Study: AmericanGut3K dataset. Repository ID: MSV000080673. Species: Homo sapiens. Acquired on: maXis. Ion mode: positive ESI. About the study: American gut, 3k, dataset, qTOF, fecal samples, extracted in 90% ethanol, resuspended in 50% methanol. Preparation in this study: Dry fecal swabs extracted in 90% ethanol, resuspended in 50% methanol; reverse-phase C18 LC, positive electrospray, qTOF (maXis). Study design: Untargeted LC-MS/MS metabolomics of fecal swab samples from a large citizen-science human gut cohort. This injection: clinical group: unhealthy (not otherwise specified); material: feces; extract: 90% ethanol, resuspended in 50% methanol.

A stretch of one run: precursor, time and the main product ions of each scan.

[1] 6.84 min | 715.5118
89.0580: 5
133.0851: 8
177.1113: 4
255.2317: 100
256.2356: 19
713.5056: 11

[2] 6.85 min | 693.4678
691.4618: 100
693.4681: 10

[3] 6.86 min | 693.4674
691.4614: 100
693.4684: 10

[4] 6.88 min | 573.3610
89.0551: 1
255.2291: 1
256.2356: 1
319.1326: 2
345.1653: 1
363.1613: 3
364.1658: 1
515.3563: 5
516.3582: 1
573.3616: 100

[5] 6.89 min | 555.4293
255.2319: 100
256.2352: 19
537.3997: 14
538.4038: 5
555.4290: 7

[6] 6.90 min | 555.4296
133.0850: 3
255.2321: 100
256.2354: 17
537.4005: 21
538.4033: 7
555.4302: 9

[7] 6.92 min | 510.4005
255.2321: 100
256.2353: 20
493.3741: 12
494.3752: 4
510.3998: 10

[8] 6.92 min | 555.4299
255.2319: 100
256.2357: 16
537.3997: 16
538.4012: 5
555.4292: 6

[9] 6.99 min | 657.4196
89.0577: 5
199.1317: 6
215.1244: 3
216.1289: 2
227.1980: 3
339.2542: 2
403.1952: 2
503.2820: 6
519.2771: 6
657.4183: 100

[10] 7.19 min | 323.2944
95.0853: 7
107.0848: 15
111.1207: 13
120.0865: 8
133.1023: 9
136.1161: 7
165.1571: 8
179.1814: 11
282.2852: 9
323.2949: 100

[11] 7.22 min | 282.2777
83.0819: 28
93.0676: 12
97.0636: 24
97.0992: 21
150.1582: 14
205.1867: 15
242.2831: 29
247.2418: 18
265.2575: 19
282.2814: 100

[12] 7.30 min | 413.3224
107.0844: 2
121.0549: 2
123.1143: 3
275.2696: 2
292.2738: 2
307.2687: 2
318.2107: 2
334.9031: 2
410.3923: 2
413.3230: 100

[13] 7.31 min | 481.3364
87.0422: 3
89.0584: 18
131.0689: 4
133.0849: 16
155.0978: 3
177.1115: 10
221.1363: 4
239.2372: 4
283.2625: 100
284.2666: 19

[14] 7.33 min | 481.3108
87.0415: 6
89.0583: 19
133.0847: 19
177.1128: 6
221.1356: 5
283.2628: 100
284.2664: 20
285.2683: 3
481.3078: 93

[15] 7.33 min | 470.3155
89.0569: 5
133.0851: 6
239.2369: 5
283.2635: 100
284.2662: 21
470.3171: 8

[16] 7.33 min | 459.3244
89.0584: 16
133.0854: 29
177.1121: 12
221.1365: 3
283.2631: 100
284.2686: 16

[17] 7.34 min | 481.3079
89.0583: 13
124.0780: 2
131.0704: 2
133.0850: 10
177.1119: 6
283.2629: 58
284.2678: 10
481.3072: 100

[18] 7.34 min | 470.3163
85.0988: 4
89.0588: 6
95.0841: 4
133.0861: 5
177.1119: 4
239.2379: 6
283.2636: 100
284.2675: 18
470.3190: 4

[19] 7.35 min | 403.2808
89.0600: 9
97.0593: 6
109.0638: 7
170.0278: 6
176.1498: 8
299.2519: 7
324.3297: 7
378.2417: 5
401.3451: 12
403.2816: 100

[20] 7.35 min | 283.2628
83.0846: 20
85.0942: 9
97.1039: 9
109.1011: 8
111.1196: 8
126.0896: 8
129.0663: 9
231.8997: 12
232.0405: 13
283.2648: 100

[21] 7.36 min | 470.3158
81.0691: 4
109.1001: 4
133.0832: 4
189.0772: 3
283.2641: 100
284.2686: 18
307.2170: 4
309.1925: 4

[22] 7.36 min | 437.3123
85.0977: 5
87.0444: 4
89.0579: 36
98.9820: 8
133.0847: 27
177.1116: 22
239.2343: 8
283.2635: 100
284.2632: 20
377.2685: 4

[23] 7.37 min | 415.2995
83.0828: 6
89.0584: 31
133.0850: 42
177.1130: 21
199.1309: 7
221.1354: 10
239.2346: 10
283.2629: 100
284.2663: 14
339.2668: 7

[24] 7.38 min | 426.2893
89.0593: 19
109.0991: 13
133.0872: 16
188.1093: 15
239.2343: 48
268.8346: 10
283.2653: 100
284.2699: 60
323.2737: 10
409.2976: 11

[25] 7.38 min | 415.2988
85.1000: 10
87.0427: 6
89.0581: 45
109.0994: 5
133.0840: 45
177.1124: 18
221.1387: 9
239.2363: 17
283.2635: 100
284.2691: 21

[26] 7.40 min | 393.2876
81.0658: 13
83.0814: 16
89.0580: 50
90.0623: 8
109.1001: 9
133.0845: 35
137.1396: 8
177.1124: 15
178.1155: 8
283.2634: 100

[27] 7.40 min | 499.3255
89.0575: 8
117.0934: 5
187.0766: 5
206.1141: 4
247.2404: 4
441.3314: 6
496.8190: 4
497.3324: 8
497.3575: 9
499.3253: 100

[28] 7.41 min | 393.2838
81.0674: 15
89.0586: 44
95.0836: 18
97.0993: 15
99.1137: 14
133.0842: 57
155.1049: 14
283.2633: 100
284.2698: 19
390.7413: 14

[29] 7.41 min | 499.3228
80.0525: 9
89.0555: 20
113.8519: 6
133.0865: 12
165.0834: 7
177.1107: 8
210.1197: 6
261.2607: 9
497.3479: 10
499.3229: 100

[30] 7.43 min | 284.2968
85.0994: 12
88.0739: 17
97.0940: 5
101.0580: 6
242.2350: 4
242.2592: 11
242.2887: 9
259.8993: 6
284.2946: 100

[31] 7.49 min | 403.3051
120.0807: 18
166.0864: 20
283.2635: 100
284.2672: 21

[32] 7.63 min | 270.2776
88.0731: 2
90.0502: 1
125.1344: 1
157.9740: 1
195.1680: 1
203.9585: 2
270.2799: 100

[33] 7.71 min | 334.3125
95.0849: 14
109.1032: 9
119.0836: 7
121.0652: 9
138.0912: 7
140.1092: 9
142.1256: 7
279.2615: 7
285.2441: 7
334.3149: 100

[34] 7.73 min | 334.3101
87.0442: 10
91.0495: 8
92.0547: 8
187.1420: 9
208.2047: 8
209.0634: 10
273.2252: 10
278.2451: 15
332.2998: 9
334.3127: 100

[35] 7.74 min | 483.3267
97.0999: 8
101.0950: 8
135.1127: 10
171.1455: 12
175.1313: 13
267.2704: 7
336.2513: 8
383.1956: 7
481.3475: 85
483.3269: 100

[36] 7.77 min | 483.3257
87.0422: 13
117.0917: 15
119.0896: 8
127.0080: 8
303.3120: 10
361.3140: 7
480.5526: 8
481.2499: 7
481.3481: 100
483.3285: 17

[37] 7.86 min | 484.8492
85.0996: 9
89.0612: 7
117.0932: 10
171.1400: 8
185.1346: 10
227.1994: 11
267.2711: 8
311.2936: 100
312.2991: 13
482.3584: 7

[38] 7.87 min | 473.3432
89.0562: 11
117.0890: 10
133.0852: 17
177.1142: 9
221.1351: 6
227.1994: 6
267.2686: 7
311.2945: 100
312.2974: 19
470.3545: 8

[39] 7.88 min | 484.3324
89.0574: 4
232.1321: 4
249.2658: 3
267.2699: 4
311.2954: 100
312.2995: 25

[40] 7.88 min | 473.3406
89.0593: 21
117.0901: 5
133.0848: 24
177.1109: 11
199.1263: 3
221.1418: 3
267.2732: 4
311.2934: 100
312.2969: 29
471.3340: 3

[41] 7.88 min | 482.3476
87.0431: 4
89.0555: 4
95.0843: 6
117.0899: 4
188.1046: 4
210.1223: 5
267.2646: 4
311.2413: 4
311.2946: 100
312.2944: 21

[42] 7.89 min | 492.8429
89.0578: 23
133.0856: 18
177.1107: 12
221.1369: 5
267.2698: 4
311.2944: 100
312.2990: 19
313.3023: 4

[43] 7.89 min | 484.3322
89.0573: 15
133.0833: 4
166.0903: 6
177.1093: 8
188.1019: 3
267.2699: 10
311.2931: 100
312.3000: 17
351.6989: 3
377.2097: 5

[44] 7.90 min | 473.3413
89.0578: 20
95.0854: 3
133.0846: 23
177.1121: 18
221.1362: 4
265.1656: 4
311.2946: 100
312.2980: 19

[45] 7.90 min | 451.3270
83.0829: 6
85.0637: 4
89.0577: 29
98.9860: 5
133.0831: 24
177.1140: 16
183.1739: 7
311.2939: 100
312.2990: 25
397.2466: 4

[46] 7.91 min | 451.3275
81.0669: 4
88.0460: 4
89.0583: 26
133.0850: 27
177.1107: 20
221.1415: 5
265.1721: 6
267.2700: 5
311.2946: 100
312.2986: 33

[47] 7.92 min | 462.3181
89.0575: 12
97.0999: 6
133.0842: 8
219.8170: 5
225.2627: 6
267.2624: 15
311.1716: 5
311.2966: 100
312.2994: 19
460.3717: 4

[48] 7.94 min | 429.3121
81.0706: 6
87.0429: 8
89.0581: 38
133.0832: 24
164.1057: 6
177.1129: 14
267.2624: 20
311.2941: 100
312.2972: 25
313.2973: 7

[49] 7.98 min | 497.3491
89.0584: 3
120.0938: 3
207.2210: 3
311.2977: 6
326.9939: 3
333.1962: 3
335.1240: 5
494.5719: 15
495.5676: 8
497.3479: 100

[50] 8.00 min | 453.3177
98.9831: 3
100.9837: 3
172.1656: 3
187.0560: 2
191.1792: 3
288.0626: 2
395.3094: 2
416.1962: 3
416.6835: 3
453.3203: 100

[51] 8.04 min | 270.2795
81.0704: 13
169.8622: 8
252.2679: 5
256.8192: 7
268.3022: 9
270.2798: 100

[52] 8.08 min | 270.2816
88.0761: 9
127.1438: 6
226.1354: 7
270.2780: 100

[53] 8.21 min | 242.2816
85.1002: 12
126.1404: 2
146.0617: 2
149.0198: 2
213.8838: 2
242.2849: 100

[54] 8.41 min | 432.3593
98.9816: 23
151.0741: 18
152.0812: 24
164.0791: 12
165.0848: 11
166.0936: 9
189.0907: 15
191.1068: 100
192.1089: 10
432.3584: 43

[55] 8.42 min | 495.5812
87.0422: 18
98.9822: 100
99.0817: 18
116.9948: 63
133.0845: 27
166.0027: 17
267.1639: 31
270.3175: 17
437.3685: 17
493.5845: 20

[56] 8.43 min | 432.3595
98.9841: 55
151.0727: 15
164.0826: 61
180.9847: 17
191.1072: 100
197.0099: 12
213.0035: 15
290.2355: 14
430.3803: 18
432.3589: 84

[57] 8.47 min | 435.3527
98.9823: 100
103.0755: 9
171.1367: 10
178.9988: 8
198.0173: 16
267.1764: 13
309.2061: 8
345.3425: 9
361.1522: 9
433.3044: 9

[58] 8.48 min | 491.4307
89.0584: 60
90.0631: 13
133.0840: 65
151.0962: 17
177.1099: 28
239.1463: 56
240.1510: 14
311.2964: 90
312.3020: 30
491.4316: 100

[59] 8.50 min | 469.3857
87.0427: 3
97.0628: 3
179.1796: 3
311.2899: 4
341.2840: 4
407.2465: 3
466.5325: 14
467.3322: 11
467.5410: 9
469.3869: 100

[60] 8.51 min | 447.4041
89.0584: 86
107.0707: 11
133.0847: 52
195.1207: 47
196.1021: 11
225.0438: 17
311.2978: 21
445.2337: 12
445.3049: 11
447.4050: 100

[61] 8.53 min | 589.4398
117.0906: 15
133.0831: 9
173.1517: 18
175.1318: 15
215.1280: 9
227.2005: 100
228.2050: 11
233.1741: 17
303.1764: 11
311.2927: 19

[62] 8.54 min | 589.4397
87.0423: 10
101.0945: 9
115.1094: 8
117.0886: 22
173.1545: 8
227.2014: 100
228.2068: 20
233.1796: 11
255.2252: 11
586.4175: 7

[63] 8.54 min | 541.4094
83.0880: 8
87.0440: 13
145.0867: 11
165.0882: 8
233.1778: 9
283.2823: 14
362.2235: 8
539.3948: 11
539.5255: 9
541.4108: 100

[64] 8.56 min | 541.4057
111.1116: 6
227.1998: 6
281.3067: 6
283.2807: 6
516.3477: 7
522.4456: 6
538.5340: 11
539.3804: 5
539.5363: 9
541.4066: 100

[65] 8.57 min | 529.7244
87.0412: 14
99.0783: 17
108.0834: 26
117.0910: 100
133.0842: 13
146.1118: 16
175.1324: 62
176.1324: 12
233.1815: 14
265.1088: 21

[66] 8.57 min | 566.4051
117.0869: 11
119.0875: 8
165.0889: 9
175.1270: 9
227.2008: 100
228.2021: 10
282.2806: 13
309.2835: 12
310.3092: 9
311.3084: 8

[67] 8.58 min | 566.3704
117.0518: 11
117.0924: 12
165.0905: 9
227.2003: 100
228.2024: 18
281.2957: 12
282.2801: 10
310.3129: 14
311.2958: 12
566.3708: 65

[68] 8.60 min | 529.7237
81.0666: 6
99.0781: 7
115.0748: 11
117.0901: 100
118.0922: 13
146.1124: 8
155.0980: 7
175.1324: 65
291.2161: 7
527.3897: 10

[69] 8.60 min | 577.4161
86.0590: 16
117.0882: 21
160.1199: 6
165.0926: 6
227.2009: 17
276.1669: 7
339.3258: 100
340.3297: 22
559.4710: 15
575.4103: 10

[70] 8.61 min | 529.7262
108.0854: 11
115.0715: 11
117.0905: 100
146.1105: 11
175.1331: 57
204.1582: 11
227.2007: 17
233.1753: 29
367.2722: 10
527.3873: 14

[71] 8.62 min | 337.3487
85.1006: 6
86.0565: 5
109.1097: 6
114.0921: 7
139.1041: 7
141.1648: 6
205.1957: 8
268.2990: 5
296.3396: 5
337.3468: 100

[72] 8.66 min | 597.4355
115.1104: 4
117.0884: 6
133.0843: 2
173.1526: 3
175.1322: 5
227.1970: 2
311.2946: 5
312.2963: 2
339.3169: 2
597.4352: 100

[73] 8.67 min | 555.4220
96.0411: 8
113.1318: 8
166.0868: 8
291.2379: 8
315.2899: 8
447.4360: 9
457.2970: 8
475.7029: 8
552.5408: 10
555.4265: 100

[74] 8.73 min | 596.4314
87.0424: 80
117.0525: 51
117.0892: 100
175.1321: 43
186.1239: 29
233.1750: 55
291.2088: 26
310.3065: 38
311.3138: 31
593.6035: 48

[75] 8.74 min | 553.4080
87.0450: 6
99.0805: 13
117.0890: 26
175.1302: 12
215.1429: 7
227.2008: 14
233.1830: 7
291.2149: 9
550.6270: 8
553.4099: 100

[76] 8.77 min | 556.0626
81.0310: 21
85.1019: 15
115.0750: 16
117.0893: 48
175.1351: 32
186.1240: 28
233.1775: 23
244.1608: 18
553.4070: 100
554.4137: 50

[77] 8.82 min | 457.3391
109.0604: 66
133.0973: 100
171.0010: 72
235.2497: 56
285.2307: 69
289.1350: 84
289.1549: 72
367.3384: 72
440.3548: 66
455.2813: 56

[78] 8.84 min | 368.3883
129.0558: 9
145.1019: 12
166.1570: 11
172.1657: 7
182.9076: 11
186.2240: 8
228.2359: 9
266.2856: 9
349.3189: 7
368.3931: 100

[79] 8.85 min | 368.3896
86.0929: 6
158.1496: 6
160.0796: 6
175.1364: 8
200.2025: 7
249.1165: 10
314.3032: 7
343.0873: 8
350.2264: 12
368.3894: 100

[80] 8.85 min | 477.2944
98.9827: 100
116.9936: 4
253.0432: 3
267.1723: 18
421.2355: 3
435.3623: 16
475.3988: 5

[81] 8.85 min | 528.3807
164.0788: 14
165.0564: 16
165.0929: 21
166.0655: 12
266.1043: 15
271.2663: 14
309.2124: 13
428.3659: 100
429.3663: 29
525.2335: 11

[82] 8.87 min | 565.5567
175.1316: 45
281.2928: 24
282.2783: 100
283.2673: 34
309.3229: 28
310.3146: 74
311.3056: 17
327.3407: 27
328.3389: 23
563.3220: 17

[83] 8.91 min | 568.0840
117.0902: 100
146.1100: 27
175.1326: 93
233.1727: 37
282.2803: 44
309.3271: 25
310.3095: 76
327.3383: 25
565.5673: 87
566.5716: 57

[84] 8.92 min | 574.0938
81.0296: 26
87.0411: 17
117.0901: 100
118.0944: 16
175.1342: 25
186.1206: 21
215.1530: 16
238.8635: 15
273.1913: 14
313.2018: 23

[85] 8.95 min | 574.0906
81.0291: 31
99.0795: 23
115.0735: 32
117.0900: 100
175.1322: 80
186.1230: 54
187.1339: 21
215.1459: 39
233.1733: 59
291.2158: 27

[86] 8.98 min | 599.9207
87.0424: 32
108.0852: 24
117.0928: 24
121.0976: 21
227.1999: 100
255.2291: 76
256.2336: 22
460.3144: 30
596.6259: 24
597.4279: 27

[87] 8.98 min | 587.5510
175.1361: 12
204.1397: 12
227.1984: 17
233.1733: 18
255.2354: 20
267.1727: 11
282.2769: 13
585.2416: 12
586.0440: 17
587.5519: 100

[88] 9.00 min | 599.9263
87.0422: 63
101.0580: 34
117.0840: 31
180.9828: 20
227.2000: 100
255.2340: 61
256.2382: 43
597.4393: 34
597.9438: 23
599.9319: 24

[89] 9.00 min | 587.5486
87.0422: 14
117.0917: 30
133.1068: 11
191.8625: 11
227.2017: 10
255.2332: 10
334.2456: 18
475.1788: 13
585.4591: 13
587.5498: 100

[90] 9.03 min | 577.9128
117.0899: 79
175.1341: 100
186.1246: 67
215.1405: 71
227.1985: 70
233.1731: 64
244.1613: 39
282.2794: 40
575.3792: 44
575.4146: 45

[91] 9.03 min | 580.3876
117.0896: 41
175.1339: 11
233.1763: 17
256.2366: 13
273.1859: 12
282.2804: 11
296.2633: 15
349.2524: 10
578.4175: 14
580.3849: 100

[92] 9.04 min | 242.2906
85.0991: 100
89.0580: 16
216.1206: 12

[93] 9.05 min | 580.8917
99.0757: 23
117.0881: 27
175.1344: 38
186.1249: 28
215.1501: 30
227.1973: 29
244.1622: 21
561.4882: 21
579.2669: 20
580.8853: 100

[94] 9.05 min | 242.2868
85.0972: 11
127.1483: 3
131.1563: 1
154.1617: 2
199.2217: 2
213.8160: 2
229.1781: 2
242.2836: 100

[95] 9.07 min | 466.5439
97.1000: 53
225.0363: 60
231.1807: 75
283.1736: 82
310.9172: 44
312.1870: 58
347.1820: 49
383.0942: 51
404.2107: 73
464.2870: 100

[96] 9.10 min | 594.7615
81.0309: 19
99.0780: 18
117.0895: 100
175.1336: 54
186.1215: 33
215.1446: 29
233.1732: 38
291.2174: 25
310.3125: 21
447.2997: 13

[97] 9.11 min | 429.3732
121.0642: 8
163.1133: 6
165.0902: 15
177.0910: 9
179.0665: 6
189.0985: 6
199.1514: 7
247.1660: 8
427.3028: 21
429.3722: 100

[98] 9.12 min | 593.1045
81.0298: 23
117.0905: 100
165.0893: 14
166.0885: 13
175.1308: 49
186.1252: 36
215.1461: 20
233.1751: 47
310.3108: 42
311.3075: 14

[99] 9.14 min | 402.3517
137.0584: 35
138.0645: 11
149.0580: 7
151.0710: 9
177.0890: 45
178.0957: 7
191.1003: 9
355.2022: 9
400.2377: 10
402.3525: 100

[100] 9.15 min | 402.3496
121.0615: 5
124.0609: 3
136.0490: 4
137.0585: 21
138.0641: 9
139.0686: 5
177.0905: 24
181.1614: 2
191.1059: 2
402.3507: 100

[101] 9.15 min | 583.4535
101.0573: 7
115.0735: 10
117.0892: 48
175.1321: 40
204.1547: 7
233.1737: 8
562.5219: 9
581.2842: 9
581.4421: 62
583.4529: 100

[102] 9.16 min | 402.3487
136.0497: 11
137.0581: 26
138.0656: 6
151.0754: 2
159.0795: 2
161.0935: 2
177.0895: 16
178.0950: 3
191.1062: 2
402.3492: 100

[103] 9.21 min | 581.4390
83.0849: 12
87.0395: 7
197.1963: 7
263.2430: 11
281.2460: 8
282.2797: 15
310.3106: 7
519.4279: 8
579.5549: 7
581.4406: 100

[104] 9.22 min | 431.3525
98.9830: 44
151.0747: 9
163.1122: 6
164.0829: 6
165.0903: 62
167.0691: 26
177.0894: 11
207.1006: 6
429.3732: 77
431.3531: 100

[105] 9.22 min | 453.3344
81.0698: 8
98.9853: 17
122.0922: 6
175.1293: 9
181.8122: 5
187.0371: 100
188.0038: 5
435.3849: 5
448.6836: 8
453.3298: 99

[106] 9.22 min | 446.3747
149.0199: 30
154.1257: 33
165.0893: 66
181.0920: 33
203.1080: 38
289.2749: 28
400.2375: 34
428.3590: 100
444.3112: 37
444.3388: 42

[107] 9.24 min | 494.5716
85.1004: 5
98.9840: 57
155.0112: 7
178.1118: 8
267.1662: 15
285.1822: 7
435.3574: 12
453.3078: 9
453.3363: 8
494.5687: 100

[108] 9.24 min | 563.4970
281.2967: 20
282.2769: 100
283.2821: 24
299.3067: 16
309.3293: 21
310.3110: 99
311.3149: 13
327.3360: 10
515.3160: 9
561.3248: 24

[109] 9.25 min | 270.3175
85.0970: 6
88.0745: 5
95.0849: 8
137.1276: 6
145.1032: 10
153.1654: 6
155.0654: 9
270.3148: 100

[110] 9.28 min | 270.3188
85.0977: 6
227.2568: 5
251.2023: 10
270.3148: 100

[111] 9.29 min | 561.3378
124.0857: 24
165.0670: 15
165.0917: 37
166.0945: 15
281.2927: 27
282.2764: 79
310.3104: 100
327.3399: 16
430.3707: 12
559.3787: 69

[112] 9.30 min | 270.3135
79.0502: 9
121.0990: 6
158.1515: 5
224.1890: 6
253.1523: 9
270.3155: 100

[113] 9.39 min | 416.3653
112.0505: 4
135.0813: 10
139.0696: 3
150.0669: 11
151.0746: 100
152.0776: 8
177.0890: 7
191.1089: 20
414.2985: 6
416.3638: 79

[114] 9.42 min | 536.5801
207.0377: 11
281.2948: 19
282.2785: 100
283.2738: 22
299.3062: 10
299.9049: 9
446.8517: 9
518.4587: 10
533.3125: 12
536.5807: 80

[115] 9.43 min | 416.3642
150.0655: 13
151.0749: 82
152.0799: 7
163.1118: 3
177.0893: 10
191.1057: 16
205.1211: 6
414.3034: 3
416.3647: 100

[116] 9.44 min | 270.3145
83.0843: 7
127.0430: 9
165.1281: 5
239.9380: 7
254.2536: 4
270.3163: 100

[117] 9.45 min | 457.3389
122.0098: 52
133.0827: 88
173.1383: 94
263.0828: 61
287.0318: 52
316.2164: 52
411.2795: 76
454.3310: 67
455.2527: 73
455.3420: 100

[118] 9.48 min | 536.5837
198.9084: 22
254.2489: 14
281.2927: 16
282.2413: 18
282.2806: 100
283.2826: 35
284.2949: 13
400.1074: 11
475.2687: 11
534.3500: 13
